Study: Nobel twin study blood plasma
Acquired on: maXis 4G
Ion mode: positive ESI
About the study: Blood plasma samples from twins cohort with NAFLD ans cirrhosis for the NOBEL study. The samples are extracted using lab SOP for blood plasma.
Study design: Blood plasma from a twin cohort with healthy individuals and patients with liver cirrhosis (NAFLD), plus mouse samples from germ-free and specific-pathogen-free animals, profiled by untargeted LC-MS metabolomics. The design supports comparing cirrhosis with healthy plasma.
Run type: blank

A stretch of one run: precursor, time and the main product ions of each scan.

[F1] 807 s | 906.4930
80.0254 4
95.0864 4
104.1049 24
146.9814 6
162.9088 4
184.0739 5
202.8992 4
216.1796 4
217.1146 4
230.8990 4
246.9013 7
247.9090 4
275.0634 4
283.0179 10
283.9976 4
289.1690 4
303.9875 7
305.9812 100
306.9814 9
307.9749 13
415.0470 4
436.3011 4
491.2600 3
518.4646 4
528.3497 5
528.5393 5
564.2217 4
575.1204 4
741.4225 4
829.5048 3
901.9933 3
902.3997 4
902.7177 5
903.7241 3
904.4759 4
906.4931 27

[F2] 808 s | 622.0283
110.1022 3
125.9917 4
151.0354 3
156.0821 4
183.0672 3
190.9022 5
217.1161 4
228.9040 5
229.9227 3
245.9379 9
246.9213 5
247.9340 5
248.9177 5
254.9259 5
267.9348 13
269.9335 11
288.0876 3
309.9558 4
329.9650 4
331.9567 3
349.9640 4
351.9561 9
367.1801 3
382.1889 4
413.9783 5
453.2424 3
455.9808 6
475.9961 5
477.9754 5
478.9864 3
540.0078 9
555.2900 4
558.0230 5
619.3966 6
620.4181 6
622.0264 100

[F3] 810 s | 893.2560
147.0640 15
149.0469 11
184.0743 29
223.0691 26
225.0410 46
239.0960 17
265.0223 14
266.9963 49
281.0515 29
285.0097 48
286.0115 11
299.0628 53
300.0604 28
305.9816 10
324.9880 10
326.9649 10
341.0166 13
342.0230 9
355.0714 100
356.0707 29
357.0707 15
358.0800 13
359.0240 43
360.0282 9
361.0263 19
371.1002 44
372.1065 14
373.0811 17
429.0813 11
445.1208 16
446.1264 9
447.1203 10
504.1031 14
519.1465 11
890.4965 11
891.5212 9

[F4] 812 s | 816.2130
86.0975 2
124.9986 5
147.0648 2
149.0425 3
167.0575 2
184.0728 100
185.0764 14
186.0777 4
239.0931 6
266.9992 4
281.0513 3
285.0031 2
286.0086 2
299.0603 8
355.0696 17
356.0706 4
359.0300 3
812.6157 14
813.6180 4
813.6808 7
814.6724 3

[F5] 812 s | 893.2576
147.0607 22
149.0423 22
167.0567 20
184.0717 14
207.0328 13
223.0625 30
225.0437 41
239.0950 31
250.9670 12
266.9989 15
267.9983 15
281.0515 25
283.0352 15
285.0090 22
299.0635 57
300.0659 13
301.0593 12
305.9820 25
342.0179 13
355.0685 100
356.0721 40
357.0605 14
359.0298 33
360.0373 16
361.0347 12
371.1000 95
372.1000 32
373.1038 15
429.0896 19
430.0870 15
445.1239 44
446.1212 16
503.1093 19
504.0991 12
577.1374 12
891.4919 12

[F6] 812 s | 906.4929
86.0946 8
104.1050 12
105.1101 3
119.0894 5
137.0968 4
146.9819 10
184.0711 22
203.0510 3
208.9316 4
212.0598 3
221.8833 4
240.0962 3
260.9266 3
263.9406 3
264.9180 3
283.0166 3
284.1056 3
305.9796 100
306.9732 8
307.9763 6
401.0439 3
422.2051 4
457.2194 3
485.2751 3
502.3449 3
504.9828 3
601.5120 3
608.2183 4
624.2455 4
627.5361 5
659.5359 3
717.0177 4
763.4918 4
800.5205 4
904.4871 9
906.4890 42

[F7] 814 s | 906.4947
102.0872 5
104.1059 7
125.9919 4
145.0992 5
146.9823 8
184.0690 12
208.9288 6
231.1625 5
265.9933 7
284.0009 8
288.9634 4
289.9811 6
303.9395 5
303.9846 12
305.9804 100
306.9778 9
307.9809 5
351.1806 4
367.1769 5
376.2182 6
395.2618 5
418.0173 7
448.2885 5
453.3691 4
469.2743 5
470.3486 5
499.4892 5
517.8223 4
575.5118 4
585.4804 4
638.4879 5
903.4939 5
903.5372 5
903.6957 5
904.5038 13
906.4955 84

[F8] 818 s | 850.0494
113.0631 7
117.9853 6
120.9691 6
146.9780 11
165.0205 7
181.0817 6
183.8089 7
184.0734 100
185.0738 17
197.0491 7
212.0377 6
212.0932 7
214.0648 6
226.2596 7
231.0741 7
245.9447 7
247.1818 9
268.9947 6
282.0525 7
285.0041 10
305.9751 7
320.0968 6
349.2804 8
355.0659 8
359.9650 7
371.0968 10
391.9373 6
416.1937 7
493.2744 6
495.2508 6
585.5130 9
675.9868 8
808.0009 90
809.0047 16
846.6253 9
850.0431 12

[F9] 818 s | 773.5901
86.0953 3
124.9992 7
184.0731 100
185.0764 12
769.5934 12
770.6006 6
773.5848 5

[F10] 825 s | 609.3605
124.1197 2
155.0354 3
157.0639 2
169.0863 2
179.1129 3
184.0356 2
184.0796 5
184.2050 3
185.0071 2
199.0549 2
223.9379 2
230.8712 2
252.8725 2
266.2826 4
266.3133 2
273.0761 2
273.1077 2
282.2773 9
282.9829 2
289.0908 2
304.1206 2
327.3335 2
337.2894 2
339.2967 2
340.3198 2
340.3586 3
393.3053 2
403.1860 2
406.3070 2
442.1732 2
443.2382 3
527.0008 2
528.5146 2
565.5587 5
566.5681 2
609.3610 100

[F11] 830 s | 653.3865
80.9489 2
89.0566 2
100.0522 2
137.0544 2
165.0584 2
174.9863 2
182.0868 2
184.0721 4
196.1003 2
221.0113 2
228.0968 2
238.1851 2
251.1238 2
257.1403 2
264.2716 4
271.1460 5
273.1337 2
274.9937 2
281.1461 2
311.1042 2
324.1576 2
333.1650 2
378.9547 2
385.2109 2
388.4451 2
439.2077 2
439.3216 2
478.2751 3
582.2932 2
591.4861 2
609.4217 7
610.4161 2
627.9908 2
651.3400 4
651.5519 3
653.3882 100

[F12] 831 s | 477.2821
80.9502 6
82.0004 4
85.0290 3
87.0468 4
97.0614 4
109.0980 3
137.1345 3
140.0850 3
166.9854 3
175.1030 3
211.0563 3
221.1395 2
223.1167 3
227.0838 3
237.1101 3
239.2427 2
251.0424 7
254.7195 2
267.1169 2
277.2164 2
281.1300 3
307.0416 3
321.1819 2
325.1967 3
335.1713 3
337.2700 4
363.1459 2
392.3085 2
403.2934 4
421.2299 3
421.3690 3
427.6533 3
475.1968 2
475.2652 6
475.3209 3
477.2825 100

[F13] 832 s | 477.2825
87.0575 3
122.0679 3
130.9947 3
131.0661 3
135.0396 3
140.9060 5
168.0752 3
194.9847 3
195.0967 3
248.8560 3
251.0428 6
263.1204 4
265.1707 3
307.1168 5
312.1407 3
316.0261 3
317.9650 5
319.1533 4
320.2009 3
329.1795 3
331.1310 2
333.1646 3
363.1747 5
385.1669 3
398.7972 3
417.3445 3
419.2316 2
429.1718 3
429.2623 3
431.2646 4
457.3029 2
469.9768 2
475.1716 3
475.2161 5
475.4164 7
477.2820 100

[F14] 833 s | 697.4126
79.0563 3
123.0422 4
139.0390 4
159.1132 2
163.9389 3
165.0904 2
183.0629 3
184.0731 3
186.0807 3
195.0907 3
199.0592 2
271.1532 2
274.1561 2
281.1413 2
283.0367 3
291.1236 2
300.0650 2
311.2380 2
319.2151 2
331.1376 3
332.1733 3
339.2867 3
370.3423 2
447.2188 5
461.3323 3
463.2178 3
554.9053 2
556.2697 2
625.3140 3
643.5235 2
645.4147 2
646.3605 2
657.4936 3
695.3910 5
695.8986 2
697.4150 100

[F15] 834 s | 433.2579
113.0591 7
116.0697 5
140.9880 9
155.0083 6
156.9055 5
165.0218 7
184.0718 6
189.0051 5
191.0032 6
199.0219 7
205.0603 6
214.9700 6
225.1131 6
229.1624 7
231.0889 5
253.0692 7
258.0081 5
277.2078 6
285.1342 11
295.7729 7
297.1351 5
321.0279 6
348.9347 6
353.6805 5
357.1964 6
361.1407 5
376.2386 6
377.2243 6
385.2438 6
387.1181 6
417.4571 6
430.3782 6
431.2476 10
431.2958 9
431.3566 7
433.2581 100

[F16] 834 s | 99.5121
76.9299 6
84.9919 10
88.0042 79
89.0006 8
93.9976 7
97.0090 100
98.0080 42

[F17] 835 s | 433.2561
86.0962 11
97.0650 6
99.0808 10
102.0906 8
115.0727 13
116.9131 7
123.0367 6
123.0803 5
125.0318 5
137.0580 7
157.0921 7
169.0158 7
169.0322 6
184.0688 12
184.9866 6
192.1719 6
193.0033 6
195.1413 10
197.0755 8
209.0742 6
211.0301 7
221.0737 6
223.0902 7
227.0812 5
249.1435 8
305.9411 6
338.1525 5
351.1421 8
351.9934 7
361.1610 8
386.2788 5
388.7820 7
393.2027 5
415.3586 7
431.1784 8
433.2549 100

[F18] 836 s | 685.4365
81.0698 5
97.0675 6
114.0600 7
123.0400 6
147.0646 8
159.1195 5
166.1671 6
177.0909 5
181.0834 11
184.9277 5
192.0822 6
193.0800 5
193.1898 6
193.9795 6
236.2101 5
243.2181 7
259.2400 5
283.0296 7
294.1357 7
301.2840 6
322.2136 8
329.1568 7
345.1614 8
369.3563 29
370.3102 7
370.3539 20
372.3588 6
376.0027 6
377.1898 6
390.1361 8
429.0892 11
556.5142 6
609.2827 7
683.4248 8
683.6205 6
685.4404 100

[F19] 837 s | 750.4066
86.0955 6
107.0501 3
125.0002 7
149.0463 3
184.0732 100
185.0811 14
191.1393 4
219.0912 7
252.0743 3
253.0699 4
331.1478 7
369.3529 3
387.2163 6
471.1479 4
473.1418 3
490.1844 5
521.2127 3
611.5386 3
613.5627 6
619.2593 3
631.4174 5
653.3263 6
693.3397 17
694.3458 5
695.3646 5
696.3508 5
709.3785 64
710.3838 39
711.3760 43
712.3774 17
713.3975 5
746.5719 14
747.3804 4
747.5848 20
748.5197 4
748.5964 7

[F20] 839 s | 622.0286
80.9478 4
111.1162 4
137.0633 4
142.9942 4
179.0988 3
180.0767 7
185.9492 4
190.8937 4
212.9226 3
225.9232 7
229.9193 4
234.9226 4
243.9429 7
245.9315 6
246.9152 4
246.9420 5
281.1022 4
283.9555 4
284.8229 5
287.9557 8
290.9290 4
331.9554 7
351.9669 5
352.9431 5
371.9574 3
393.9743 7
421.8049 4
455.9904 5
520.9539 3
540.0095 12
558.0271 4
602.5995 4
618.4161 5
619.4084 18
620.3056 4
622.0278 100

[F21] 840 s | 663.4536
121.0995 6
123.0850 7
125.1344 7
127.0158 9
132.0938 6
135.1182 6
137.0606 6
165.0954 8
181.0488 7
251.0437 11
264.2685 14
307.1117 11
315.1400 6
325.1653 6
327.0758 38
328.0778 10
383.1431 42
385.1360 6
428.2467 6
439.1992 46
440.2044 16
457.2224 6
477.2433 6
495.2689 100
496.2739 23
497.2391 6
497.2788 10
551.3309 60
589.3124 7
607.3940 54
608.3984 28
641.0160 6
642.6010 6
644.6329 7
661.4462 7
663.4591 64

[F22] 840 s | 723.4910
121.0983 4
135.1144 5
184.0741 16
233.0363 5
251.0428 5
252.0497 5
327.0753 29
328.0844 6
337.2771 14
359.2197 6
383.1389 35
384.1458 12
385.1509 6
392.2925 10
439.2038 39
440.2059 7
495.2643 54
496.2712 22
497.2689 6
551.3301 54
551.4295 4
552.3297 17
553.3353 4
587.5351 4
607.3937 31
608.3961 7
663.3090 4
663.4546 85
663.5286 4
664.4546 41
665.4561 12
685.4377 100
686.4424 23
687.4532 5
719.9801 4
721.4655 4

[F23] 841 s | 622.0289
109.0638 2
124.9998 2
135.1066 2
183.9549 2
194.9227 4
205.9698 2
206.9635 2
236.1209 2
245.9340 2
247.9321 2
253.1516 3
264.2676 6
269.9406 4
274.9336 3
284.8123 2
285.1284 2
290.9337 3
333.9543 2
351.9739 2
352.9449 3
355.0011 2
373.9642 2
393.9654 4
453.0375 3
455.9819 3
463.2406 2
475.9910 8
477.9920 3
539.4803 2
540.0033 10
557.9965 2
562.5011 2
573.4017 2
619.4003 4
620.3773 2
622.0281 100

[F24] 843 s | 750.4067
86.0968 2
124.9999 4
147.1173 2
175.1096 3
184.0733 44
219.0956 4
269.0982 4
299.0205 2
317.0624 2
331.1428 4
333.0645 3
387.2089 5
471.1514 3
487.1800 4
653.3159 3
677.3120 3
693.3519 11
694.3473 6
695.3486 6
696.3453 5
709.1548 2
709.3823 100
710.3853 37
711.3860 40
712.3834 22
713.3826 4
746.5827 6
747.5716 9

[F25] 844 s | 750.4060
124.9945 2
184.0730 56
185.0805 5
219.0925 7
237.1116 3
269.2218 2
299.0230 4
315.0581 2
331.1432 4
387.2084 5
409.2280 3
433.1171 2
441.2236 3
471.1470 4
473.1577 4
487.1855 3
523.1988 3
653.3268 4
677.3373 3
693.3470 17
694.3544 7
695.3534 10
696.3591 4
709.3795 100
710.3851 43
711.3808 61
712.3827 20
713.3865 4
746.5699 8
747.5701 7
748.5718 3

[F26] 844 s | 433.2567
91.0534 5
97.0613 3
101.0701 5
118.0857 7
125.0580 4
132.9892 5
133.0975 5
163.1045 5
165.0905 4
170.9442 6
171.1008 6
172.0488 5
174.9604 4
179.0706 4
190.8972 4
194.9971 5
198.9975 5
203.0251 5
206.9021 4
209.0845 8
210.9951 5
225.9737 4
227.0599 4
227.2224 5
261.1428 5
270.0168 4
289.1312 5
293.1558 4
363.1602 4
370.3504 5
375.2871 5
375.4086 4
416.7477 5
431.1289 5
431.3177 4
433.2590 100

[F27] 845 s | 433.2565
86.0954 4
93.0708 4
115.0787 4
121.0976 5
125.0139 3
141.1638 7
142.9992 5
143.1149 5
165.1057 3
191.1084 3
193.0048 5
193.0469 4
206.9014 4
217.0234 4
219.0542 3
228.9431 6
231.0197 4
243.0628 3
245.1354 3
255.0699 3
255.9961 4
293.1335 8
326.8976 3
337.1404 3
361.2259 4
372.2013 5
385.2202 4
389.3187 4
409.8257 5
412.0241 5
431.1908 11
431.2457 4
431.2851 4
431.3513 4
431.4447 3
433.2573 100

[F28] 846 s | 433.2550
81.0697 7
101.0533 7
102.0928 5
111.1146 8
137.0548 8
147.0036 5
151.1066 6
156.9800 10
157.0065 7
170.0797 7
193.0687 6
196.0244 7
201.0211 7
211.0853 9
212.0996 5
228.8342 5
229.0402 6
233.9237 6
233.9934 6
264.8720 8
264.9997 6
277.0735 6
291.1171 5
317.1586 5
318.1014 6
321.2021 7
335.2182 5
341.1906 7
375.1485 5
395.1747 6
417.2583 5
426.2926 6
431.1866 14
431.2440 12
431.3043 9
433.2559 100

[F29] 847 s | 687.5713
83.0892 13
93.0690 20
99.1151 9
121.0998 17
147.1158 9
161.1297 16
177.1181 10
184.0744 52
187.1461 9
201.1174 10
218.1995 10
219.2120 9
243.2095 12
249.2744 11
261.2491 12
265.0178 9
273.0145 9
273.2513 10
288.2758 9
303.1956 11
323.1772 9
326.8345 10
329.1556 10
330.8340 12
369.3488 100
370.3552 27
371.3589 15
397.1569 10
481.2498 11
485.2607 9
583.2582 9
621.8083 10
685.2270 9
685.3582 16
685.4384 28
687.5781 15

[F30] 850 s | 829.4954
86.0953 5
124.9968 5
135.0785 2
184.0730 100
185.0755 4
264.2613 2
829.4911 19

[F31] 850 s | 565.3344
89.0331 1
101.0683 1
111.0438 1
115.9670 2
134.0288 2
134.0603 1
167.0107 1
181.0785 1
205.0894 1
227.0949 1
258.8451 1
281.2953 6
282.2767 11
283.2820 4
293.1818 1
298.1391 1
299.3000 2
300.3087 3
309.3235 3
310.3113 11
311.3136 3
312.3214 1
327.3372 3
330.8443 3
331.1341 1
334.2823 1
339.1447 1
340.9784 2
358.6539 2
359.1972 1
414.6808 2
562.3904 1
563.2595 3
563.3579 2
563.4420 3
565.3336 100

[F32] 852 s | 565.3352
98.0336 1
123.0420 3
130.0984 1
153.1368 1
155.0329 1
185.0815 1
208.0589 1
210.0832 2
214.8839 1
215.1254 1
231.1351 1
237.1088 2
240.9611 2
245.1009 2
251.0023 1
255.1177 1
281.2971 4
282.2771 20
283.2789 3
286.9652 1
293.1838 2
299.3162 2
309.1288 2
309.3245 7
310.3105 12
311.3100 4
312.3250 1
313.1635 2
336.7705 2
365.1544 1
419.7647 1
477.7197 1
519.3447 1
562.2839 1
563.2954 2
565.3364 100

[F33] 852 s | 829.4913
86.0964 5
124.9977 9
146.9802 4
184.0719 100
649.5236 2
829.4972 17

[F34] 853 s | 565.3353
123.0403 3
139.0384 2
158.9710 2
165.0937 1
181.0785 2
184.0795 2
193.0923 2
206.0905 1
220.1375 1
221.1142 2
228.9401 2
229.0546 1
237.1091 2
243.0830 1
277.1483 1
281.2981 2
282.2758 14
283.2815 3
284.2854 2
291.0817 2
299.3127 3
309.3145 2
310.3087 16
325.1248 1
327.3374 1
337.1382 1
364.2146 2
370.2387 1
394.9757 2
510.3823 1
531.2804 1
548.3354 2
549.5525 2
553.3820 1
563.2739 1
565.3341 100

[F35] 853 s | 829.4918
86.0956 6
124.9988 13
146.9836 4
184.0725 100
185.0757 5
829.4899 13

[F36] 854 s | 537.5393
82.9436 12
111.0064 12
125.1298 12
132.9883 11
146.9418 15
151.0374 13
165.0940 18
189.0516 12
190.9025 18
195.0993 11
205.1123 12
206.0699 14
223.0950 12
226.9015 12
253.0470 26
254.9853 12
274.8107 11
280.8089 13
281.2679 12
282.2794 100
283.2884 34
300.3129 19
318.7952 20
327.1586 11
358.0289 11
361.2031 13
365.6712 14
391.7748 14
433.3279 12
453.9565 12
489.8255 23
497.2899 14
501.4296 11
535.3223 19
535.3898 11
537.5408 30

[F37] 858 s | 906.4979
101.0768 12
124.9988 14
139.1090 9
146.9820 10
184.0717 13
206.0581 8
223.1286 7
240.0978 8
265.9870 10
281.0896 8
282.9967 9
283.0147 11
284.0847 7
288.9791 8
295.9662 8
303.9896 18
305.9795 100
306.9820 31
327.2236 7
353.1237 8
377.2015 7
395.0091 8
459.2527 8
506.3612 8
512.2876 8
619.3065 10
628.6205 7
712.6160 7
721.5213 8
733.1962 8
742.5666 7
821.5391 7
902.5974 10
902.7052 8
904.4985 12
906.4858 43

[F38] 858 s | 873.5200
121.1018 12
124.0837 12
146.9829 12
172.9411 16
184.0737 60
190.8961 14
237.1430 14
252.8931 12
254.0679 13
277.9689 16
280.8140 13
283.9946 12
292.1756 16
294.9360 12
299.0522 13
300.0656 17
305.9767 14
308.6870 12
309.1311 13
321.0564 14
345.1485 13
355.0684 19
356.1017 15
374.0286 13
375.1243 12
477.2960 13
617.5377 13
623.5206 13
658.4147 12
705.4850 16
711.3970 14
818.2093 16
825.0280 12
869.8279 16
871.3613 13
873.5182 100

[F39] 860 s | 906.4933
97.0979 10
102.0926 11
104.1018 12
125.0002 11
146.9807 11
153.1305 16
163.0673 11
181.1045 10
184.0814 11
193.0874 11
195.1031 11
206.9186 12
214.0639 17
223.0849 13
246.9022 10
256.0163 10
279.2684 12
283.0187 17
305.9801 100
307.1628 13
307.9792 11
331.1716 14
341.9688 15
371.0793 11
419.2595 11
505.3847 11
516.2601 11
525.1825 12
550.3290 10
651.5135 13
765.5602 23
766.5799 11
785.4594 13
806.5517 10
903.4670 11
904.5325 15

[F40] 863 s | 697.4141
80.9464 3
123.0393 2
123.0746 2
125.0002 2
157.0604 2
183.0604 2
189.0479 2
199.0589 2
227.0981 2
227.1265 2
239.9639 2
243.1188 2
244.0870 2
255.1235 2
268.8115 2
271.1479 5
272.1592 2
278.2121 2
307.1469 2
323.0170 2
362.2748 2
381.1532 2
386.1902 2
403.1982 2
405.2626 2
441.0133 1
447.2158 3
456.7218 1
491.2551 2
526.7588 2
528.1663 2
668.9819 1
694.3594 2
694.4481 2
695.3979 3
697.4128 100
